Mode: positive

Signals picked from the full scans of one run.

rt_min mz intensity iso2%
17.03 689.550 6.9e1 -
17.03 561.422 5.3e1 -
17.03 377.314 5.1e1 -
17.04 447.360 1.0e2 -
17.04 539.523 9.9e1 -
17.04 437.376 9.3e1 -
17.04 714.616 8.8e1 -
17.04 544.470 8.5e1 -
17.04 481.445 8.0e1 -
17.04 679.461 6.0e1 -
17.05 597.510 9.6e1 -
17.05 406.327 9.5e1 -
17.05 422.368 8.9e1 -
17.05 728.614 8.9e1 -
17.05 596.499 8.4e1 -
17.05 408.362 8.0e1 -
17.05 747.576 6.6e1 -
17.05 448.378 6.2e1 -
17.05 696.608 6.2e1 -
17.05 704.709 6.0e1 -
17.05 426.403 5.5e1 -
17.05 547.391 5.2e1 -
17.05 211.169 4.8e1 -
17.05 251.187 3.7e1 -
17.06 523.493 1.1e2 -
17.06 613.522 1.1e2 -
17.06 477.414 1.1e2 -
17.06 698.603 1.0e2 -
17.06 476.409 9.6e1 -
17.06 408.356 8.7e1 -
17.06 467.426 8.2e1 -
17.06 490.418 7.9e1 -
17.06 102.091 7.2e1 -
17.06 336.304 6.7e1 -
17.06 421.349 6.5e1 -
17.06 250.181 6.2e1 -
17.06 226.183 6.1e1 -
17.06 352.312 5.5e1 -
17.06 193.157 5.1e1 -
17.06 657.552 1.1e2 -
17.06 577.542 9.3e1 -
17.06 406.336 9.0e1 -
17.06 322.311 8.7e1 -
17.06 658.634 6.5e1 -
17.06 920.719 6.4e1 -
17.06 266.172 6.3e1 -
17.06 570.597 4.5e1 -
17.06 556.579 4.4e1 -
17.07 584.499 1.2e2 -
17.07 591.555 1.2e2 -
17.07 624.631 1.1e2 -
17.07 478.427 1.1e2 -
17.07 558.486 1.0e2 -
17.07 479.426 1.0e2 -
17.07 670.596 9.9e1 -
17.07 437.380 9.7e1 -
17.07 476.417 9.7e1 -
17.07 616.475 9.6e1 -
17.07 644.600 9.0e1 -
17.07 466.414 8.9e1 -
17.07 744.593 8.2e1 -
17.07 381.321 8.0e1 -
17.07 462.392 7.9e1 -
17.07 790.607 7.5e1 -
17.07 384.347 7.2e1 -
17.07 652.673 6.5e1 -
17.07 497.480 6.2e1 -
17.07 832.646 4.1e1 -
17.08 560.514 1.2e2 -
17.08 541.440 1.1e2 -
17.08 532.477 1.1e2 -
17.08 650.649 1.1e2 -
17.08 533.481 1.0e2 -
17.08 643.544 9.9e1 -
17.08 515.426 9.7e1 -
17.08 671.562 9.5e1 -
17.08 661.533 9.2e1 -
17.08 621.608 8.5e1 -
17.08 516.432 8.4e1 -
17.08 582.492 6.3e1 -
17.08 791.600 4.9e1 -
17.08 472.380 4.6e1 -
17.09 504.441 9.8e1 -
17.09 690.666 8.8e1 -
17.09 453.408 8.3e1 -
17.09 425.376 8.2e1 -
17.09 474.388 6.7e1 -
17.09 727.606 6.3e1 -
17.09 460.375 6.0e1 -
17.09 663.461 5.8e1 -
17.09 402.301 5.3e1 -
17.09 702.698 4.5e1 -
17.10 335.279 1.1e2 -
17.10 492.440 1.1e2 -
17.10 513.421 1.0e2 -
17.10 569.481 1.0e2 -
17.10 464.411 9.8e1 -
17.10 499.397 9.5e1 -
17.10 489.343 8.3e1 -
17.10 512.521 7.4e1 -
17.10 488.401 7.1e1 -
17.10 725.613 6.1e1 -
17.11 595.508 9.3e1 -
17.11 540.442 8.5e1 -
17.11 619.488 8.3e1 -
17.11 383.332 6.2e1 -
17.11 503.352 4.5e1 -
17.11 473.374 1.1e2 -
17.11 540.540 1.0e2 -
17.11 380.330 9.5e1 -
17.11 411.357 8.4e1 -
17.11 688.666 7.0e1 -
17.11 612.191 7.0e1 -
17.11 526.532 6.8e1 -
17.11 713.609 6.7e1 -
17.11 355.282 4.6e1 -
17.12 518.459 1.0e2 -
17.12 449.381 1.0e2 -
17.12 701.587 9.6e1 -
17.12 703.553 9.2e1 -
17.12 660.646 8.6e1 -
17.12 217.105 8.6e1 -
17.12 436.387 8.0e1 -
17.12 668.604 8.0e1 -
17.12 635.620 7.7e1 -
17.12 611.189 7.4e1 -
17.12 483.463 5.7e1 -
17.12 665.676 4.5e1 -
17.12 112.088 3.1e1 -
17.13 662.648 1.1e2 -
17.13 642.562 1.0e2 -
17.13 575.519 9.8e1 -
17.13 616.473 9.7e1 -
17.13 417.321 7.2e1 -
17.13 697.595 7.1e1 -
17.13 403.304 6.8e1 -
17.14 554.552 1.1e2 -
17.14 583.494 1.1e2 -
17.14 533.472 1.0e2 -
17.14 555.462 9.3e1 -
17.14 654.595 9.2e1 -
17.14 716.565 7.7e1 -
17.14 704.679 6.8e1 -
17.14 715.608 6.2e1 -
17.14 832.251 5.6e1 -
17.14 732.569 5.3e1 -
17.14 576.413 4.1e1 -
17.14 761.574 3.9e1 -
17.15 491.425 1.2e2 -
17.15 574.524 1.2e2 -
17.15 451.390 1.1e2 -
17.15 699.596 1.1e2 -
17.15 559.487 1.1e2 -
17.15 443.338 1.1e2 -
17.15 544.468 1.0e2 -
17.15 489.409 9.5e1 -
17.15 497.477 6.2e1 -
17.15 788.621 6.2e1 -
17.15 457.350 6.0e1 -
17.15 630.470 5.0e1 -
17.15 398.363 4.8e1 -
17.15 382.334 4.5e1 -
17.16 518.451 1.0e2 -
17.16 567.550 1.0e2 -
17.16 397.336 6.3e1 -
17.16 651.657 6.0e1 -
17.16 369.313 5.2e1 -
17.16 498.509 4.9e1 -
17.16 229.139 3.4e1 -
17.17 596.607 1.2e2 -
17.17 537.505 1.1e2 -
17.17 670.579 1.1e2 -
17.17 467.418 9.9e1 -
17.17 625.535 9.6e1 -
17.17 478.431 9.0e1 -
17.17 575.426 8.4e1 -
17.17 417.311 7.6e1 -
17.17 446.337 7.3e1 -
17.17 669.554 6.9e1 -
17.17 367.313 6.5e1 -
17.17 710.640 6.3e1 -
17.17 681.583 6.2e1 -
17.17 434.375 5.3e1 -
17.17 802.616 4.4e1 -
17.17 646.623 1.2e2 -
17.17 616.575 1.1e2 -
17.17 568.465 8.7e1 -
17.17 439.398 8.6e1 -
17.17 649.613 8.3e1 -
17.17 525.524 7.2e1 -
17.17 710.625 6.7e1 -
17.17 315.179 2.9e1 -
17.18 520.472 1.2e2 -
17.18 463.398 1.1e2 -
17.18 561.501 1.1e2 -
17.18 519.458 1.1e2 -
17.18 674.644 1.0e2 -
17.18 644.609 9.6e1 -
17.18 425.374 8.5e1 -
17.18 641.540 8.2e1 -
17.18 392.300 6.8e1 -
17.18 702.676 6.2e1 -
17.18 733.588 5.5e1 -
17.18 469.441 4.8e1 -
17.18 725.628 4.7e1 -
17.18 556.588 3.9e1 -
17.19 465.407 1.1e2 -
17.19 532.473 1.1e2 -
17.19 613.512 1.1e2 -
17.19 545.474 1.0e2 -
17.19 451.395 1.0e2 -
17.19 627.530 9.9e1 -
17.19 685.585 9.4e1 -
17.19 597.510 8.6e1 -
17.19 420.338 8.3e1 -
17.19 696.617 7.8e1 -
17.19 609.517 7.5e1 -
17.19 511.494 7.4e1 -
17.19 567.460 5.4e1 -
17.19 583.600 5.2e1 -
17.20 642.570 1.1e2 -
17.20 526.529 9.8e1 -
17.20 624.640 8.9e1 -
17.20 489.334 7.9e1 -
17.20 421.345 7.5e1 -
17.20 444.340 5.1e1 -
17.21 584.490 1.0e2 -
17.21 394.340 8.8e1 -
17.21 619.592 7.2e1 -
17.21 686.556 7.2e1 -
17.21 697.588 5.9e1 -
17.21 707.503 5.7e1 -
17.21 470.453 5.2e1 -
17.21 195.127 4.5e1 -
17.21 359.243 4.3e1 -
17.22 593.575 9.8e1 -
17.22 568.583 9.3e1 -
17.22 322.294 5.2e1 -
17.22 739.629 5.1e1 -
17.22 215.126 5.1e1 -
17.22 195.123 4.4e1 -
17.22 355.286 4.3e1 -
17.22 352.308 4.2e1 -
17.22 834.251 3.8e1 -
17.22 259.149 3.0e1 -
17.22 551.530 1.1e2 -
17.22 558.483 1.1e2 -
17.22 650.645 1.0e2 -
17.22 499.403 1.0e2 -
17.22 449.381 1.0e2 -
17.22 516.432 7.3e1 -
17.22 624.522 6.7e1 -
17.22 695.590 5.3e1 -
17.22 649.644 5.2e1 -
17.22 434.366 4.9e1 -
17.22 800.650 4.1e1 -
17.22 406.330 3.7e1 -
17.22 782.648 3.7e1 -
17.22 315.178 3.0e1 -
17.23 380.325 9.4e1 -
17.23 501.411 9.4e1 -
17.23 453.402 9.1e1 -
17.23 664.670 8.1e1 -
17.23 540.550 7.3e1 -
17.23 581.479 6.8e1 -
17.23 354.283 6.2e1 -
17.23 349.290 4.8e1 -
17.23 259.155 3.2e1 -
17.23 635.411 3.0e1 -
17.23 251.182 2.9e1 -
17.24 702.543 1.2e2 -
17.24 589.518 1.2e2 -
17.24 480.435 1.2e2 -
17.24 540.449 8.5e1 -
17.24 488.391 8.2e1 -
17.24 381.317 7.2e1 -
17.24 611.179 6.4e1 -
17.24 448.384 5.5e1 -
17.24 354.293 4.6e1 -
17.24 363.308 4.1e1 -
17.24 229.143 4.0e1 -
17.24 418.337 3.1e1 -
17.25 487.378 1.2e2 -
17.25 532.464 1.1e2 -
17.25 443.331 1.0e2 -
17.25 640.565 9.6e1 -
17.25 544.475 9.6e1 -
17.25 712.617 8.9e1 -
17.25 669.567 7.8e1 -
17.25 371.279 6.9e1 -
17.25 666.670 6.6e1 -
17.25 651.654 5.7e1 -
17.25 788.628 5.2e1 -
17.25 624.209 3.3e1 -
17.26 577.539 1.2e2 -
17.26 664.647 1.1e2 -
17.26 450.398 8.9e1 -
17.26 462.397 8.7e1 -
17.26 492.448 8.7e1 -
17.26 525.511 7.0e1 -
17.26 721.590 6.6e1 -
17.26 554.465 6.6e1 -
17.26 402.295 6.5e1 -
17.26 446.335 6.1e1 -
17.26 368.313 5.9e1 -
17.26 692.701 5.6e1 -
17.26 426.392 5.5e1 -
17.26 336.294 4.8e1 -
17.26 789.627 4.6e1 -
17.27 473.368 1.1e2 -
17.27 559.476 1.1e2 -
17.27 540.542 1.0e2 -
17.27 481.440 9.8e1 -
17.27 429.316 9.6e1 -
17.27 489.408 9.4e1 -
17.27 609.620 6.0e1 -
17.28 601.521 1.1e2 -
17.28 698.614 1.1e2 -
17.28 597.503 8.9e1 -
17.28 466.430 8.7e1 -
17.28 676.661 7.9e1 -
17.28 467.426 7.5e1 -
17.28 652.664 7.4e1 -
17.28 533.369 7.1e1 -
17.28 381.322 5.8e1 -
17.28 733.561 5.1e1 -
17.28 761.615 4.4e1 -
17.28 758.601 4.1e1 -
17.28 103.957 3.9e1 -
17.28 613.521 1.1e2 -
17.28 411.362 7.8e1 -
17.28 649.629 6.9e1 -
17.28 693.523 4.8e1 -
17.28 584.614 4.1e1 -
17.29 612.532 1.1e2 -
17.29 531.462 9.7e1 -
17.29 678.684 7.1e1 -
17.29 486.391 6.6e1 -
17.29 460.389 4.1e1 -
17.30 630.592 9.7e1 -
17.30 423.354 8.8e1 -
17.30 490.428 8.2e1 -
17.30 583.486 7.8e1 -
17.30 422.367 7.4e1 -
17.30 567.472 7.0e1 -
17.30 500.408 6.3e1 -
17.30 409.358 4.8e1 -
17.30 612.192 3.8e1 -
17.31 464.412 1.0e2 -
17.31 443.336 1.0e2 -
17.31 659.530 8.6e1 -
17.31 489.338 7.6e1 -
17.31 658.622 7.4e1 -
17.31 740.643 7.0e1 -
17.31 569.575 6.1e1 -
17.31 611.631 4.8e1 -
17.31 675.653 4.8e1 -
17.31 679.453 4.0e1 -
17.32 366.318 1.1e2 -
17.32 517.439 1.0e2 -
17.32 504.437 8.7e1 -
17.32 737.566 7.0e1 -
17.32 749.554 5.7e1 -
17.32 291.253 4.7e1 -
17.32 430.317 4.5e1 -
17.32 229.137 4.4e1 -
17.32 934.733 3.0e1 -
17.33 519.446 1.1e2 -
17.33 513.412 1.0e2 -
17.33 575.519 9.7e1 -
17.33 439.398 9.1e1 -
17.33 680.486 8.8e1 -
17.33 417.307 8.5e1 -
17.33 447.360 7.9e1 -
17.33 596.504 6.5e1 -
17.33 642.504 5.3e1 -
17.33 352.302 4.5e1 -
17.33 691.685 3.7e1 -
17.33 259.154 3.7e1 -
17.33 660.637 1.0e2 -
17.33 681.492 8.3e1 -
17.33 551.526 8.1e1 -
17.33 423.345 7.8e1 -
17.33 702.682 5.3e1 -
17.33 694.714 3.7e1 -
17.34 545.467 1.2e2 -
17.34 509.471 1.1e2 -
17.34 731.509 1.1e2 -
17.34 747.552 9.3e1 -
17.34 685.447 8.5e1 -
17.34 688.563 7.6e1 -
17.34 439.390 6.9e1 -
17.34 717.576 5.6e1 -
17.34 368.304 5.5e1 -
17.34 666.682 5.4e1 -
17.34 448.380 5.4e1 -
17.34 251.186 3.7e1 -
17.35 487.384 1.2e2 -
17.35 527.426 1.1e2 -
17.35 547.492 1.1e2 -
